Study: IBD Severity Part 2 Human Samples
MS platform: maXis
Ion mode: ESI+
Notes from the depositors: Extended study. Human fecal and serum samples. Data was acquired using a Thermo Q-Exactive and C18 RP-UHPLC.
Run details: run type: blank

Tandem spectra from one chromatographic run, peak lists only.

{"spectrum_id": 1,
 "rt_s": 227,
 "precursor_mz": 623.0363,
 "data": [[623.031, 100], [558.014, 31], [541.007, 12], [540.005, 82], [477.988, 30], [475.993, 21], [455.992, 16], [415.972, 14], [393.973, 18], [331.953, 10]]}

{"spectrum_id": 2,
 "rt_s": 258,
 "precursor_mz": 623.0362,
 "data": [[623.032, 100], [558.017, 43], [541.009, 12], [540.007, 95], [477.990, 34], [475.993, 21], [455.987, 18], [415.970, 11], [413.977, 12], [393.969, 18]]}

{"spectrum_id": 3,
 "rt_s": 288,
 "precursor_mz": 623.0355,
 "data": [[623.031, 100], [558.019, 23], [541.008, 9], [540.006, 92], [477.988, 33], [475.993, 15], [455.988, 17], [415.971, 11], [413.975, 11], [393.970, 17]]}

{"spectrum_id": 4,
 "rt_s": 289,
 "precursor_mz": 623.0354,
 "data": [[623.032, 100], [558.017, 25], [541.008, 12], [540.008, 87], [477.990, 34], [475.993, 14], [455.989, 14], [415.972, 9], [413.978, 12], [393.971, 17]]}

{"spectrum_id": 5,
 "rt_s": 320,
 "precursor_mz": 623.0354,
 "data": [[623.033, 100], [558.019, 27], [541.006, 11], [540.006, 99], [477.989, 41], [475.994, 16], [455.988, 19], [415.974, 13], [413.978, 11], [393.971, 19]]}

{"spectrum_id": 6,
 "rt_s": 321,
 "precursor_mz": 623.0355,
 "data": [[623.032, 100], [558.017, 31], [541.006, 10], [540.007, 98], [477.991, 33], [475.995, 21], [455.986, 16], [415.974, 10], [413.976, 13], [393.970, 18]]}

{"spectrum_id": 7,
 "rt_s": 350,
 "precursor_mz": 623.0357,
 "data": [[623.031, 100], [558.014, 23], [541.008, 13], [540.006, 85], [477.989, 33], [475.991, 16], [455.986, 14], [415.974, 13], [413.976, 11], [393.971, 13]]}

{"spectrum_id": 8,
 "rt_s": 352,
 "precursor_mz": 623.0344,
 "data": [[623.031, 100], [558.015, 24], [541.008, 10], [540.007, 77], [477.987, 32], [475.993, 19], [455.987, 14], [415.976, 12], [393.974, 15], [351.959, 8]]}

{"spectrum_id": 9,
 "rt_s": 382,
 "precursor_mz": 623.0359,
 "data": [[623.031, 100], [558.017, 32], [541.012, 10], [540.006, 85], [477.990, 29], [475.994, 15], [455.986, 12], [415.971, 11], [393.971, 15], [331.954, 7]]}

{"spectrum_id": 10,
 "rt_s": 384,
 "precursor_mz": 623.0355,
 "data": [[623.033, 100], [558.016, 30], [540.007, 83], [477.987, 34], [475.992, 19], [455.988, 20], [415.974, 13], [413.983, 10], [393.973, 13], [351.961, 9]]}

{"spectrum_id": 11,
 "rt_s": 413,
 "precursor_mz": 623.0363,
 "data": [[623.035, 100], [558.015, 24], [541.008, 9], [540.006, 78], [477.990, 33], [475.994, 17], [455.986, 17], [415.976, 8], [413.978, 9], [393.969, 16]]}

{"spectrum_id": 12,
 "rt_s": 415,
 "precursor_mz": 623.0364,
 "data": [[623.032, 100], [558.019, 25], [541.009, 15], [540.006, 81], [477.989, 30], [475.992, 11], [455.987, 17], [415.969, 11], [413.977, 11], [393.972, 16]]}

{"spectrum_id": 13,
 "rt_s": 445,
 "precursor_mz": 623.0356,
 "data": [[623.032, 100], [558.017, 22], [541.008, 12], [540.007, 92], [477.989, 31], [475.991, 11], [455.985, 13], [415.975, 15], [413.980, 7], [393.970, 17]]}

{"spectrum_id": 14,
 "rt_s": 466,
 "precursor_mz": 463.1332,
 "data": [[301.060, 13], [300.060, 13], [299.065, 64], [282.054, 14], [281.051, 37], [226.044, 15], [225.044, 100], [224.065, 11], [223.063, 34], [207.033, 26]]}

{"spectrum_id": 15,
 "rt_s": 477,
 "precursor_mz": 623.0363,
 "data": [[623.034, 90], [558.016, 22], [541.002, 11], [540.006, 100], [477.991, 31], [475.994, 17], [455.987, 21], [415.972, 16], [413.976, 10], [393.974, 13]]}

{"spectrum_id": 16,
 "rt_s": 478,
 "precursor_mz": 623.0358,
 "data": [[623.032, 100], [558.017, 25], [541.010, 11], [540.006, 76], [477.991, 23], [475.996, 15], [455.989, 21], [415.968, 8], [413.974, 8], [393.970, 15]]}

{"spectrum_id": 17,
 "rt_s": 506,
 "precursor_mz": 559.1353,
 "data": [[559.130, 100], [374.106, 2], [357.069, 2], [356.063, 2], [301.054, 3], [287.010, 2], [286.008, 2], [223.063, 3]]}

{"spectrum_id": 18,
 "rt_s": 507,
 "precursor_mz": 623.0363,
 "data": [[623.031, 100], [558.019, 30], [541.009, 11], [540.006, 95], [477.987, 35], [475.993, 15], [455.986, 19], [413.975, 13], [393.973, 16], [331.956, 11]]}

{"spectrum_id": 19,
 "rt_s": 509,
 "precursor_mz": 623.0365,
 "data": [[623.033, 100], [558.015, 24], [541.013, 10], [540.008, 95], [477.991, 35], [475.993, 10], [455.987, 12], [415.976, 11], [393.970, 13], [331.952, 10]]}

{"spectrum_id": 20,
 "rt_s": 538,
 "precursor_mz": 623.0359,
 "data": [[623.031, 100], [558.017, 29], [541.009, 8], [540.005, 80], [477.989, 23], [475.992, 15], [455.986, 14], [415.976, 9], [393.971, 12], [331.953, 9]]}

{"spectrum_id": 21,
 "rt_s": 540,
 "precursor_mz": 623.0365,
 "data": [[623.032, 100], [558.016, 23], [540.004, 78], [477.988, 18], [475.994, 16], [455.989, 11], [415.972, 6], [413.978, 8], [393.970, 15], [331.955, 5]]}

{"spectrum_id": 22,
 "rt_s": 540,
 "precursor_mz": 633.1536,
 "data": [[633.148, 100], [357.067, 5], [356.076, 2], [355.065, 1], [300.061, 2], [245.732, 1], [226.953, 2], [225.061, 3], [223.062, 3]]}

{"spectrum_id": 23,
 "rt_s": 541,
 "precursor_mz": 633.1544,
 "data": [[633.149, 100], [361.027, 1], [358.069, 1], [357.068, 3], [356.075, 2], [355.064, 1], [342.044, 1], [225.059, 3], [223.066, 4], [184.890, 1]]}

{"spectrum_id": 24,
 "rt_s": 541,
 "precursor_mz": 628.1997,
 "data": [[371.105, 32], [359.028, 14], [357.068, 37], [356.073, 24], [355.069, 100], [299.067, 19], [285.011, 18], [281.053, 16], [223.065, 55], [73.047, 13]]}

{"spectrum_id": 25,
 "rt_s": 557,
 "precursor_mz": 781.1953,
 "data": [[781.190, 100], [441.296, 8], [396.256, 5], [394.264, 8], [373.096, 8], [357.065, 5], [300.064, 6]]}

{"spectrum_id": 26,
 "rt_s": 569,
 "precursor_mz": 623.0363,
 "data": [[623.033, 100], [558.015, 25], [541.015, 9], [540.006, 90], [477.991, 29], [475.995, 18], [455.986, 10], [415.972, 17], [413.976, 9], [393.970, 15]]}

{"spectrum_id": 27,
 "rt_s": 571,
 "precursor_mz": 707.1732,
 "data": [[707.168, 100], [431.088, 3], [430.096, 1], [371.106, 1], [361.025, 2], [359.027, 2], [357.069, 5], [356.067, 2], [355.069, 3], [299.062, 2]]}

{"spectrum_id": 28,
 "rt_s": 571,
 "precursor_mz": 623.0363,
 "data": [[623.032, 100], [558.019, 22], [540.005, 93], [477.990, 33], [475.993, 16], [455.988, 16], [415.974, 9], [413.976, 7], [393.968, 20], [351.962, 6]]}

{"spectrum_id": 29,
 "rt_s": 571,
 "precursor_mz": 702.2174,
 "data": [[429.087, 22], [371.101, 21], [359.030, 32], [358.068, 15], [357.068, 24], [356.068, 28], [355.070, 100], [299.061, 24], [285.009, 21], [223.063, 32]]}

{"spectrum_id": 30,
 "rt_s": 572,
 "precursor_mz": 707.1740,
 "data": [[707.168, 100], [697.722, 1], [359.023, 2], [358.071, 1], [357.070, 3], [356.068, 2], [355.067, 3], [299.060, 2], [285.007, 2], [223.064, 2]]}

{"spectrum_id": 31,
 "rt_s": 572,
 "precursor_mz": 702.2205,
 "data": [[429.091, 30], [371.099, 41], [359.029, 32], [357.072, 17], [356.073, 34], [355.069, 100], [341.017, 21], [299.063, 39], [285.012, 21], [223.064, 43]]}

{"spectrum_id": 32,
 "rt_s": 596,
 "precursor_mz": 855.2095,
 "data": [[855.201, 100], [429.088, 8], [371.102, 5], [358.070, 6], [357.071, 9], [356.069, 8], [355.071, 22], [301.059, 8], [298.087, 5], [223.061, 5]]}

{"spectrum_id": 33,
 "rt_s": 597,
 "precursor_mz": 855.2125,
 "data": [[855.204, 100], [519.258, 7], [430.088, 9], [429.085, 7], [361.028, 9], [359.077, 7], [357.071, 13], [356.072, 15], [355.069, 32], [281.043, 8]]}

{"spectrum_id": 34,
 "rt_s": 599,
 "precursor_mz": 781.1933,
 "data": [[781.188, 100], [373.096, 3], [371.099, 5], [361.028, 3], [360.028, 3], [357.070, 6], [356.071, 8], [355.068, 9], [299.061, 4], [223.066, 5]]}

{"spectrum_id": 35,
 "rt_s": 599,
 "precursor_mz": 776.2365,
 "data": [[429.090, 42], [372.104, 24], [371.102, 62], [359.029, 37], [357.067, 29], [356.071, 39], [355.069, 100], [299.064, 31], [297.085, 23], [223.063, 37]]}

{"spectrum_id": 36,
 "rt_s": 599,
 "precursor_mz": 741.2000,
 "data": [[429.085, 10], [415.037, 19], [359.028, 32], [355.068, 23], [344.976, 23], [341.020, 27], [300.066, 16], [299.061, 100], [281.052, 17], [149.043, 19]]}

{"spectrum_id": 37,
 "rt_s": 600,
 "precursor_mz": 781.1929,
 "data": [[781.189, 100], [373.099, 4], [371.101, 6], [361.029, 4], [360.032, 4], [357.070, 9], [356.071, 6], [355.074, 10], [300.065, 5], [223.065, 5]]}

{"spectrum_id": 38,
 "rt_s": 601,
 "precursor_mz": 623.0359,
 "data": [[623.032, 100], [558.018, 25], [541.010, 9], [540.007, 81], [477.989, 28], [475.994, 15], [455.988, 23], [413.975, 10], [393.970, 15], [331.957, 8]]}

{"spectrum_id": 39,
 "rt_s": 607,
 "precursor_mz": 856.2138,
 "data": [[856.208, 100], [431.080, 8], [429.086, 6], [373.098, 10], [371.102, 9], [361.024, 5], [357.069, 15], [356.074, 8], [355.070, 9], [223.062, 5]]}

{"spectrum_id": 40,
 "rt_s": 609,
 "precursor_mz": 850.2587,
 "data": [[445.114, 23], [429.094, 35], [373.102, 31], [372.104, 36], [371.100, 80], [359.028, 24], [356.072, 31], [355.069, 100], [299.063, 34], [223.064, 24]]}

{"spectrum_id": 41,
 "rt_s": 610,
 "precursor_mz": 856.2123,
 "data": [[856.205, 100], [432.090, 13], [431.089, 18], [373.101, 16], [371.099, 24], [361.019, 10], [357.074, 18], [356.067, 17], [355.066, 28], [299.064, 11]]}

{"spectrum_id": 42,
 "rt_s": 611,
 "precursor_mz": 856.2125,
 "data": [[856.207, 100], [429.083, 10], [373.098, 14], [372.103, 12], [371.100, 12], [357.067, 21], [356.072, 17], [355.070, 28], [299.059, 14], [224.063, 9]]}

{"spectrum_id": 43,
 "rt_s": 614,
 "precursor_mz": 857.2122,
 "data": [[857.207, 73], [855.206, 100], [432.093, 5], [430.089, 5], [377.182, 5], [374.099, 7], [373.105, 6], [359.069, 9], [357.070, 16], [299.062, 10]]}

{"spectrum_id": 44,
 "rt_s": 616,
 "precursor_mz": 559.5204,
 "data": [[559.515, 100], [557.493, 22]]}

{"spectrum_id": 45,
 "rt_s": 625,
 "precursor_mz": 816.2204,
 "data": [[429.089, 17], [359.029, 27], [357.069, 19], [356.071, 22], [355.068, 100], [301.061, 14], [299.061, 37], [281.049, 14], [239.098, 33], [225.044, 17]]}

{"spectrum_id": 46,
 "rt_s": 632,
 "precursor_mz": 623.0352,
 "data": [[623.032, 100], [558.018, 31], [541.013, 16], [540.007, 82], [477.989, 25], [475.991, 14], [455.989, 15], [415.976, 9], [413.978, 15], [393.970, 13]]}

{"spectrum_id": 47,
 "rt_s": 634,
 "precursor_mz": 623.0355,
 "data": [[623.033, 100], [558.015, 22], [541.005, 10], [540.006, 73], [477.992, 30], [475.989, 13], [457.982, 8], [455.987, 11], [393.974, 12], [331.955, 12]]}

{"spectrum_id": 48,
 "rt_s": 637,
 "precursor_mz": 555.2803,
 "data": [[555.284, 50], [552.645, 95], [551.639, 69], [337.171, 80], [308.197, 51], [295.153, 62], [238.109, 48], [223.061, 100], [209.088, 59], [80.947, 62]]}

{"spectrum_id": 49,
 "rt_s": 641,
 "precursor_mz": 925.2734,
 "data": [[445.122, 38], [430.090, 34], [429.089, 70], [373.101, 22], [372.104, 26], [371.101, 97], [356.070, 35], [355.070, 100], [297.082, 30], [281.052, 21]]}

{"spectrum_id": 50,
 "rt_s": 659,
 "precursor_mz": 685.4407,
 "data": [[685.436, 100]]}

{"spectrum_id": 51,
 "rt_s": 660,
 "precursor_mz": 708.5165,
 "data": [[705.493, 9], [665.473, 10], [664.454, 34], [663.456, 86], [608.389, 30], [607.391, 100], [551.333, 72], [496.282, 10], [495.268, 47], [295.157, 8]]}

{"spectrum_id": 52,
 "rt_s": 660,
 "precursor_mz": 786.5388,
 "data": [[783.646, 9], [664.458, 23], [663.455, 36], [608.396, 14], [607.396, 38], [552.329, 8], [551.327, 24], [495.266, 11], [124.087, 100], [122.097, 22]]}

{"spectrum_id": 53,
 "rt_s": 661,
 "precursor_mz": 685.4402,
 "data": [[685.436, 100], [685.308, 1]]}

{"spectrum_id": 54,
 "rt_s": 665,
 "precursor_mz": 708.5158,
 "data": [[664.456, 43], [663.452, 98], [609.391, 10], [608.397, 48], [607.393, 98], [553.332, 11], [552.332, 34], [551.326, 100], [496.266, 22], [495.265, 71]]}

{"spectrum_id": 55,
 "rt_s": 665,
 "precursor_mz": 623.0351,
 "data": [[623.034, 100], [558.020, 24], [541.007, 18], [540.007, 84], [477.989, 28], [456.987, 11], [413.973, 11], [393.968, 18], [217.084, 9], [216.921, 20]]}

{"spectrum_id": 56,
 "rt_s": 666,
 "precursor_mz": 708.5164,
 "data": [[665.467, 9], [664.459, 27], [663.455, 67], [608.393, 38], [607.391, 100], [552.336, 31], [551.329, 89], [496.269, 13], [495.268, 50], [439.207, 6]]}

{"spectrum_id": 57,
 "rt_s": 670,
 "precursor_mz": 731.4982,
 "data": [[729.632, 2], [688.448, 24], [687.549, 1], [687.443, 100], [686.441, 58], [685.427, 2], [393.029, 1], [226.949, 2], [197.079, 1], [123.041, 2]]}

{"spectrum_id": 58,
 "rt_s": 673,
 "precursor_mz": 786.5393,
 "data": [[664.459, 17], [663.455, 34], [608.400, 16], [607.394, 42], [552.330, 13], [551.326, 31], [495.271, 14], [125.089, 9], [124.087, 100], [122.097, 34]]}

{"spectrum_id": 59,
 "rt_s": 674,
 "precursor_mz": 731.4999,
 "data": [[729.641, 1], [689.448, 3], [688.446, 17], [687.547, 1], [687.443, 100], [686.439, 51], [685.431, 4], [337.162, 1], [226.954, 2], [216.930, 1]]}

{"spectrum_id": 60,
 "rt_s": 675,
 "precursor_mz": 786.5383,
 "data": [[664.453, 12], [663.455, 32], [608.390, 13], [607.392, 34], [552.331, 13], [551.329, 22], [495.266, 9], [125.090, 10], [124.087, 100], [122.096, 42]]}

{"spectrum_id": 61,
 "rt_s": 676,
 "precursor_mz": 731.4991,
 "data": [[705.449, 2], [689.453, 3], [688.446, 25], [687.441, 100], [686.439, 67], [685.438, 4], [397.152, 1], [205.042, 1], [123.045, 1], [69.046, 1]]}

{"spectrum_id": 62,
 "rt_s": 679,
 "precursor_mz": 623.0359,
 "data": [[623.038, 100], [558.012, 32], [541.009, 13], [540.010, 85], [477.995, 31], [475.995, 18], [455.991, 21], [351.956, 14], [226.952, 28], [90.978, 26]]}

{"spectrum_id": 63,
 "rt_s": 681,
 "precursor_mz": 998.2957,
 "data": [[446.118, 21], [445.121, 37], [430.092, 26], [429.090, 37], [373.102, 23], [372.103, 25], [371.101, 100], [355.072, 57], [299.061, 20], [223.065, 20]]}

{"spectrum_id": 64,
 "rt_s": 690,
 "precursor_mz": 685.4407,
 "data": [[685.435, 100], [683.638, 2], [683.591, 2], [682.582, 1], [431.089, 1], [295.152, 1], [226.950, 4], [216.921, 3], [181.086, 1], [156.996, 1]]}

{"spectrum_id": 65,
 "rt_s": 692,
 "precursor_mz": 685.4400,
 "data": [[685.435, 100], [683.635, 3], [683.592, 1], [483.009, 1], [365.187, 1], [355.071, 2], [261.075, 1], [237.110, 2], [226.950, 1], [148.985, 1]]}

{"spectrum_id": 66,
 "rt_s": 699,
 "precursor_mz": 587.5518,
 "data": [[587.550, 100], [585.540, 8], [519.259, 6], [317.209, 3], [316.980, 4], [267.117, 3], [226.948, 4], [216.923, 4], [158.963, 4], [90.979, 4]]}

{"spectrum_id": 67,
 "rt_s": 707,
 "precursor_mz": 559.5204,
 "data": [[559.518, 100], [255.119, 5], [231.060, 5], [226.953, 12], [217.081, 4], [216.924, 12], [195.112, 4], [181.080, 5], [104.993, 4], [90.976, 5]]}

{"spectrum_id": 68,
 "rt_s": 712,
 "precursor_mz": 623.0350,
 "data": [[623.035, 100], [558.019, 14], [540.013, 69], [477.988, 26], [455.997, 15], [393.976, 14], [226.954, 35], [216.923, 17], [181.084, 15], [158.967, 31]]}

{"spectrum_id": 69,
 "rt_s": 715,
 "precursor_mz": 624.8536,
 "data": [[623.293, 2], [623.032, 14], [622.029, 100], [540.006, 2], [284.951, 2], [279.158, 3], [251.087, 2], [226.952, 12], [216.917, 4], [200.950, 2]]}

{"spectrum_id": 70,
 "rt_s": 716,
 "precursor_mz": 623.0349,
 "data": [[623.035, 100], [558.017, 42], [540.004, 93], [477.983, 19], [455.984, 30], [226.952, 43], [216.921, 36], [200.951, 27], [158.969, 21], [80.949, 24]]}

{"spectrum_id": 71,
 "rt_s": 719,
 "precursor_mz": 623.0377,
 "data": [[623.033, 98], [621.422, 28], [558.025, 48], [540.003, 100], [477.991, 55], [475.994, 27], [457.973, 24], [393.979, 23], [226.953, 73], [216.922, 59]]}

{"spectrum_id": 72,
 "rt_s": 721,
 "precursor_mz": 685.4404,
 "data": [[685.435, 100], [637.565, 5], [266.981, 5], [237.111, 5], [226.953, 24], [216.923, 11], [200.951, 6], [158.966, 13], [90.975, 6]]}

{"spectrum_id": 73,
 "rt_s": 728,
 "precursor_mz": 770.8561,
 "data": [[498.901, 4], [431.913, 3], [430.911, 28], [363.931, 2], [362.926, 46], [294.940, 12], [227.954, 5], [226.952, 100], [158.963, 7], [90.978, 3]]}

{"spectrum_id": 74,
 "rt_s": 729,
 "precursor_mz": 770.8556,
 "data": [[566.896, 2], [498.902, 2], [430.914, 20], [362.927, 37], [294.939, 10], [291.903, 1], [227.956, 4], [226.952, 100], [158.965, 15], [90.976, 5]]}

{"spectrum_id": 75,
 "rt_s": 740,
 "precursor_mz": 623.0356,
 "data": [[623.032, 100], [558.015, 27], [541.008, 10], [540.007, 92], [477.990, 34], [475.994, 12], [455.992, 13], [415.975, 8], [413.977, 8], [393.970, 17]]}

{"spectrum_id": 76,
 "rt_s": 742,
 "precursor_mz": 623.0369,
 "data": [[623.033, 100], [558.019, 27], [541.009, 9], [540.006, 83], [477.988, 29], [475.995, 12], [455.987, 17], [415.972, 10], [413.979, 12], [393.971, 14]]}
